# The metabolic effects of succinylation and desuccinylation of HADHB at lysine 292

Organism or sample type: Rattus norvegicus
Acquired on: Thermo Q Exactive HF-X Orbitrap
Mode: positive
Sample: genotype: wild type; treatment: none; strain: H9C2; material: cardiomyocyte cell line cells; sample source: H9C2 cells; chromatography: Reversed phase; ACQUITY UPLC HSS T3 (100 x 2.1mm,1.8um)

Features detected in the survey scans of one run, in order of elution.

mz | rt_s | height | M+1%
490.2900 | 382 | 2.6e6 | -
117.0744 | 382 | 1.6e6 | -
252.2687 | 382 | 1.6e6 | -
482.3616 | 382 | 1.5e6 | -
292.2547 | 382 | 1.2e6 | -
331.0929 | 383 | 7.9e6 | -
744.5566 | 383 | 7.2e6 | -
117.0703 | 383 | 4.8e6 | -
338.1960 | 383 | 4.3e6 | -
420.3413 | 383 | 2.6e6 | -
107.0494 | 383 | 1.8e6 | -
201.1636 | 383 | 1.4e6 | -
625.5176 | 383 | 1.2e6 | -
714.4956 | 384 | 6.0e6 | -
492.3063 | 384 | 6.0e6 | -
397.2010 | 384 | 5.4e6 | -
103.8003 | 384 | 5.2e6 | -
115.0543 | 384 | 4.7e6 | -
272.2947 | 384 | 3.7e6 | -
295.1178 | 384 | 3.6e6 | -
103.8047 | 384 | 3.3e6 | -
320.2585 | 384 | 2.9e6 | -
104.0625 | 384 | 2.4e6 | -
161.0597 | 384 | 2.2e6 | -
263.1276 | 384 | 1.8e6 | -
692.5153 | 384 | 1.6e6 | -
179.1262 | 384 | 1.5e6 | -
215.1070 | 384 | 1.5e6 | -
118.0653 | 384 | 8.6e6 | -
359.2587 | 384 | 3.3e6 | -
294.1011 | 384 | 3.3e6 | -
252.1225 | 384 | 3.0e6 | -
214.2532 | 384 | 3.0e6 | -
733.6210 | 384 | 2.5e6 | -
270.1481 | 384 | 2.1e6 | -
274.1456 | 384 | 2.1e6 | -
276.2326 | 384 | 1.9e6 | -
83.0497 | 384 | 1.9e6 | -
413.1945 | 384 | 1.9e6 | -
272.2577 | 384 | 1.8e6 | -
